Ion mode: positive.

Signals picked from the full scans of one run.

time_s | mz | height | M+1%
246 | 656.605 | 4.3e3 | -
246 | 655.816 | 3.9e3 | -
247 | 664.619 | 4.9e3 | -
247 | 557.683 | 4.4e3 | -
247 | 665.814 | 3.8e3 | -
247 | 664.819 | 3.8e3 | -
247 | 565.191 | 5.7e3 | -
247 | 565.021 | 4.9e3 | -
247 | 673.421 | 4.9e3 | -
247 | 673.626 | 3.9e3 | -
247 | 558.516 | 3.7e3 | -
247 | 573.187 | 6.1e3 | -
247 | 572.361 | 5.9e3 | 72
247 | 571.532 | 5.1e3 | -
247 | 683.426 | 4.5e3 | -
247 | 572.189 | 4.3e3 | 119
247 | 683.218 | 4.1e3 | -
247 | 682.228 | 4.1e3 | -
247 | 571.699 | 3.8e3 | -
248 | 296.116 | 9.8e3 | 23
248 | 579.700 | 6.5e3 | 57
248 | 236.999 | 6.0e3 | -
248 | 692.029 | 4.4e3 | -
248 | 580.696 | 5.4e3 | -
248 | 586.204 | 4.6e3 | 75
248 | 579.528 | 4.6e3 | 105
248 | 579.040 | 4.4e3 | -
248 | 587.694 | 4.3e3 | 86
248 | 701.034 | 4.1e3 | 63
248 | 586.865 | 3.9e3 | 165
248 | 691.235 | 3.8e3 | -
248 | 699.843 | 3.7e3 | -
248 | 299.110 | 1.0e4 | -
248 | 587.038 | 5.6e3 | -
248 | 595.198 | 4.8e3 | -
248 | 709.639 | 4.2e3 | -
248 | 708.848 | 3.7e3 | -
248 | 594.369 | 6.3e3 | 56
248 | 593.713 | 4.7e3 | -
248 | 718.445 | 4.2e3 | -
248 | 601.053 | 4.2e3 | -
248 | 602.530 | 4.2e3 | 65
248 | 594.203 | 4.1e3 | 131
248 | 593.548 | 3.9e3 | -
249 | 601.707 | 6.6e3 | -
249 | 609.045 | 6.5e3 | -
249 | 600.882 | 4.5e3 | 72
249 | 601.538 | 4.4e3 | 127
249 | 602.704 | 4.3e3 | -
249 | 603.533 | 3.7e3 | -
249 | 609.209 | 5.2e3 | -
249 | 616.380 | 4.9e3 | 86
249 | 616.560 | 4.9e3 | -
249 | 608.221 | 4.7e3 | 63
249 | 609.876 | 4.5e3 | -
249 | 617.214 | 4.6e3 | -
249 | 616.215 | 4.1e3 | 102
249 | 736.052 | 4.1e3 | -
249 | 623.883 | 3.8e3 | 51
250 | 272.936 | 7.9e3 | -
250 | 623.728 | 6.5e3 | -
250 | 623.064 | 3.6e3 | 121
250 | 631.057 | 4.3e3 | -
250 | 638.564 | 3.7e3 | -
250 | 375.235 | 6.9e3 | -
251 | 638.398 | 3.7e3 | -
252 | 393.222 | 8.4e3 | -
252 | 213.145 | 6.4e3 | -
252 | 317.210 | 5.2e3 | -
252 | 205.101 | 3.9e3 | -
252 | 335.220 | 7.1e3 | -
252 | 409.187 | 3.6e3 | -
253 | 357.137 | 5.6e3 | -
253 | 471.183 | 1.7e4 | 23
253 | 218.151 | 6.0e3 | -
253 | 261.110 | 1.0e4 | -
254 | 177.952 | 5.1e3 | -
254 | 257.979 | 3.7e3 | -
254 | 226.178 | 6.1e3 | -
254 | 273.955 | 3.7e3 | -
254 | 382.153 | 2.3e4 | 17
254 | 404.134 | 5.8e3 | -
254 | 126.991 | 5.1e3 | -
254 | 307.181 | 3.9e3 | -
255 | 255.945 | 1.2e4 | -
255 | 355.261 | 5.3e3 | -
255 | 231.907 | 6.9e3 | -
257 | 470.136 | 1.7e4 | 25
257 | 439.165 | 7.4e3 | -
257 | 88.021 | 6.4e3 | -
257 | 401.181 | 4.8e3 | -
257 | 434.158 | 4.3e3 | -
258 | 202.216 | 1.2e4 | -
258 | 290.074 | 1.1e4 | 14
259 | 353.227 | 1.1e4 | -
259 | 369.193 | 8.3e3 | -
260 | 377.229 | 6.3e3 | 24
260 | 301.215 | 7.7e3 | -
260 | 319.226 | 6.2e3 | -
261 | 262.236 | 1.4e4 | -
261 | 279.092 | 8.4e3 | -
261 | 221.163 | 7.1e3 | -
262 | 272.933 | 8.0e3 | -
262 | 231.907 | 6.4e3 | -
262 | 237.002 | 5.3e3 | -
263 | 355.262 | 4.2e3 | -
264 | 323.081 | 3.9e3 | -
264 | 328.977 | 9.7e3 | -
264 | 163.074 | 5.4e3 | -
264 | 305.959 | 4.7e3 | -
264 | 399.895 | 4.7e3 | -
265 | 310.966 | 2.3e4 | 11
265 | 287.950 | 2.0e4 | -
265 | 269.939 | 1.7e4 | -
265 | 289.948 | 1.3e4 | -
265 | 246.151 | 1.2e4 | 14
265 | 271.936 | 1.1e4 | -
265 | 115.959 | 8.5e3 | -
265 | 294.988 | 6.3e3 | -
265 | 302.915 | 5.9e3 | -
265 | 330.971 | 5.8e3 | -
265 | 358.872 | 5.7e3 | -
265 | 296.985 | 5.4e3 | -
265 | 156.984 | 4.7e3 | -
265 | 360.866 | 4.1e3 | -
265 | 190.967 | 4.1e3 | -
265 | 172.956 | 3.7e3 | -
265 | 216.098 | 6.3e3 | -
266 | 181.085 | 4.8e3 | -
266 | 210.185 | 4.6e3 | -
266 | 758.571 | 4.4e3 | -
267 | 177.955 | 5.0e3 | -
269 | 416.246 | 4.4e3 | -
269 | 231.907 | 6.9e3 | -
270 | 256.954 | 3.7e3 | -
270 | 401.278 | 8.2e3 | 27
270 | 379.295 | 7.2e3 | -
271 | 88.953 | 2.4e4 | -
271 | 241.980 | 2.3e4 | -
271 | 188.919 | 1.3e4 | -
271 | 318.878 | 1.3e4 | -
271 | 316.054 | 1.2e4 | -
271 | 231.908 | 8.0e3 | -
271 | 280.097 | 8.0e3 | -
271 | 273.955 | 5.9e3 | -
271 | 272.933 | 9.3e3 | -
272 | 353.143 | 4.1e3 | -
272 | 181.120 | 5.1e3 | -
272 | 177.955 | 4.4e3 | -
272 | 255.010 | 3.9e3 | -
274 | 557.217 | 7.1e3 | 27
274 | 287.097 | 3.9e3 | -
274 | 219.896 | 3.7e3 | -
275 | 627.532 | 4.1e3 | 43
276 | 287.173 | 1.4e4 | -
277 | 177.953 | 4.8e3 | -
277 | 367.136 | 8.2e3 | -
278 | 250.177 | 1.8e4 | -
278 | 126.990 | 4.9e3 | -
278 | 218.151 | 6.3e3 | 18
278 | 282.903 | 3.8e3 | -
279 | 255.945 | 1.3e4 | -
279 | 261.110 | 4.3e3 | -
279 | 208.943 | 7.3e3 | -
280 | 301.074 | 5.4e3 | -
281 | 362.190 | 3.9e3 | -
281 | 160.986 | 8.4e3 | -
281 | 377.229 | 4.7e3 | -
282 | 271.188 | 1.5e4 | -
282 | 256.954 | 3.8e3 | -
283 | 272.933 | 8.1e3 | -
283 | 247.176 | 4.9e3 | -
283 | 259.124 | 4.3e3 | -
283 | 223.063 | 5.1e3 | -
284 | 292.150 | 2.7e4 | 17
284 | 583.252 | 1.2e4 | 32
285 | 418.261 | 4.5e3 | 29
285 | 298.042 | 3.7e3 | -
285 | 158.027 | 2.9e4 | -
285 | 156.041 | 1.0e4 | 20
285 | 167.549 | 5.2e3 | -
286 | 215.093 | 5.7e3 | -
286 | 147.035 | 4.9e3 | -
286 | 236.999 | 6.7e3 | -
286 | 231.904 | 6.1e3 | -
287 | 255.942 | 1.3e4 | -
287 | 359.287 | 5.5e3 | 23
287 | 219.899 | 3.8e3 | -
287 | 206.189 | 3.7e3 | -
288 | 82.014 | 6.7e3 | -
288 | 369.107 | 6.9e3 | -
290 | 231.907 | 7.0e3 | -
290 | 353.155 | 5.9e3 | -
290 | 355.263 | 3.8e3 | 26
291 | 272.933 | 8.8e3 | -
292 | 309.131 | 1.7e4 | 16
292 | 475.241 | 6.3e3 | 25
292 | 365.277 | 5.1e3 | -
292 | 257.979 | 3.7e3 | -
292 | 240.232 | 3.7e3 | -
